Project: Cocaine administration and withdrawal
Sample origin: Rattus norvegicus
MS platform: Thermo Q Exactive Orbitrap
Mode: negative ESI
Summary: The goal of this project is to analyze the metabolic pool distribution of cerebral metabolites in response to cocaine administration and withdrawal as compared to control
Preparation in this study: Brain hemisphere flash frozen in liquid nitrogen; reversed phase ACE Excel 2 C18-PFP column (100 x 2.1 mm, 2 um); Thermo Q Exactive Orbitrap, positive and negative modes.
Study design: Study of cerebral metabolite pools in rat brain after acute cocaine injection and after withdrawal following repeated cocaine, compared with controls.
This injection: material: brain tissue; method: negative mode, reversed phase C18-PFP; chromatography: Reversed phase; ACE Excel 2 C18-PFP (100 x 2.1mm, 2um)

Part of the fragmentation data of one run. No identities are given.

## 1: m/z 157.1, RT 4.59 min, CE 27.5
mz: 112.9 139.0 157.1
int: 0.006 0.010 1.000

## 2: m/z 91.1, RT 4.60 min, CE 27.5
mz: 59.0 70.9 89.0 91.0
int: 0.055 0.072 0.056 1.000

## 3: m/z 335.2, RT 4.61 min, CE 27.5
mz: 101.0 187.1 241.2 257.1 263.1 272.3 273.3 275.2 290.4 291.3 294.9 306.3 312.2 316.1 317.2 319.6
int: 0.058 0.177 0.031 0.126 0.040 0.044 0.111 0.381 0.060 0.034 1.000 0.034 0.036 0.146 0.341 0.038

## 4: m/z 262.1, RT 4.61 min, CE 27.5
mz: 80.0 137.1 180.9 182.0 205.0
int: 0.175 0.031 1.000 0.063 0.052

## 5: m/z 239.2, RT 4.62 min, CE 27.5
mz: 82.9 128.9 137.0 155.1 177.2 195.1 221.1 222.1 223.0
int: 0.040 0.736 0.033 0.035 0.038 0.105 1.000 0.069 0.041

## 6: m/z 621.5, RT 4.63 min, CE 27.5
mz: 535.4 536.4 559.5 560.5 577.3 603.4 604.5
int: 1.000 0.294 0.571 0.193 0.047 0.490 0.133

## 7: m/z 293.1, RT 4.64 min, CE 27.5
mz: 221.1 236.1
int: 0.252 1.000

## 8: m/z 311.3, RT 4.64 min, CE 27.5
mz: 249.2 250.3 293.2 294.2
int: 1.000 0.177 0.479 0.076

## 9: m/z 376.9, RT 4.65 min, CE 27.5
mz: 293.1 315.0 358.8
int: 0.036 1.000 0.089

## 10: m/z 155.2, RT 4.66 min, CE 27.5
mz: 57.9 70.9 111.1 112.0 113.0 123.0 125.0 127.1 128.0 135.9 137.0 137.8 141.0 146.1 155.0
int: 0.009 0.017 0.031 0.018 0.010 0.009 0.015 0.094 0.009 0.015 0.092 0.006 0.017 0.015 1.000

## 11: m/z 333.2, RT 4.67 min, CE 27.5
mz: 203.1 205.1 217.0 283.2 285.2 286.3 287.2 288.2 315.2
int: 0.041 0.101 0.048 0.053 0.577 0.151 1.000 0.181 0.045

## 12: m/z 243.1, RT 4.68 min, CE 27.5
mz: 125.0 169.1
int: 1.000 0.212

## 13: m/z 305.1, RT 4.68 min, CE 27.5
mz: 249.1 250.1 251.1 261.1 263.1 277.1 278.1
int: 0.043 0.034 0.040 0.037 0.035 1.000 0.180

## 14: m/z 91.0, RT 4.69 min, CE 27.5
mz: 59.0 70.9 89.0 91.0
int: 0.035 0.076 0.061 1.000

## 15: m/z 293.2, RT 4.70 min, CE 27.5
mz: 193.1 194.0 221.2 236.1 249.1 250.3 264.2
int: 0.253 0.049 0.363 1.000 0.256 0.037 0.032

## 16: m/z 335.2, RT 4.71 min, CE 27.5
mz: 271.2 273.2 274.3 291.3 292.4 295.0 299.2 317.2 318.2
int: 0.054 1.000 0.163 0.209 0.032 0.091 0.045 0.721 0.112

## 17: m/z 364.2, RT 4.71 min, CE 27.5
mz: 246.1 247.2 290.2 319.0 320.2 321.3
int: 0.902 0.072 0.106 0.053 1.000 0.060

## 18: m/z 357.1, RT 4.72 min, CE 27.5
mz: 297.2 312.6 313.4 314.3 339.2
int: 0.034 0.035 0.204 1.000 0.185

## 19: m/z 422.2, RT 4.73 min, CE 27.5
mz: 123.9 150.8 203.0 229.1 231.3 232.0 256.0 257.2 314.2 316.1 317.2 377.1 378.1 394.3 406.3 407.3
int: 0.325 0.048 0.167 0.035 0.037 0.183 0.396 0.061 0.033 1.000 0.104 0.034 0.033 0.032 0.060 0.044

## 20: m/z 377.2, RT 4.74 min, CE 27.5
mz: 297.2 298.2
int: 1.000 0.172

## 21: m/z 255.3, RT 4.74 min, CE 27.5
mz: 109.0 111.0 112.9 129.0 164.0 178.4 179.1 182.2 185.0 187.1 190.9 192.5 194.9 210.0 211.1 212.2 215.0 221.9 223.2 225.0 227.4 228.0 234.1 235.0 237.1 238.2 239.0 255.3
int: 0.062 0.107 0.044 0.078 0.034 0.041 0.150 0.074 0.066 0.042 0.073 0.060 0.075 0.088 0.354 0.058 0.037 0.040 0.186 0.044 0.047 0.045 0.093 0.060 0.295 0.080 0.035 1.000

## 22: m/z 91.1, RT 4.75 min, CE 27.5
mz: 59.0 70.9 89.0 91.0
int: 0.050 0.069 0.032 1.000

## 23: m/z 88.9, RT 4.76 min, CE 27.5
mz: 59.0 70.9 88.9
int: 0.002 0.001 1.000

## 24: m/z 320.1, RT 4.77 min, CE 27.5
mz: 276.2 277.1
int: 1.000 0.117

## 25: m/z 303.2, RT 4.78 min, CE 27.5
mz: 231.1 259.1
int: 1.000 0.120

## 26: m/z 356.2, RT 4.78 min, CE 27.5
mz: 161.9 263.0 311.3 338.2
int: 1.000 0.068 0.089 0.037

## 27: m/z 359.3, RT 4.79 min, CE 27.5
mz: 163.9 203.1 217.1 271.2 281.2 297.2 298.2 315.1 316.3 341.2 342.2
int: 0.038 0.052 0.048 0.091 0.061 1.000 0.221 0.675 0.218 0.468 0.131

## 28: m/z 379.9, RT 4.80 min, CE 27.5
mz: 348.0
int: 1.000

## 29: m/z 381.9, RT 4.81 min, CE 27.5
mz: 348.9 350.0
int: 0.337 1.000

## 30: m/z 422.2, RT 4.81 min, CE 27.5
mz: 124.0 203.0 232.1 256.0 257.1 316.2 317.1
int: 0.219 0.054 0.134 0.207 0.043 1.000 0.146
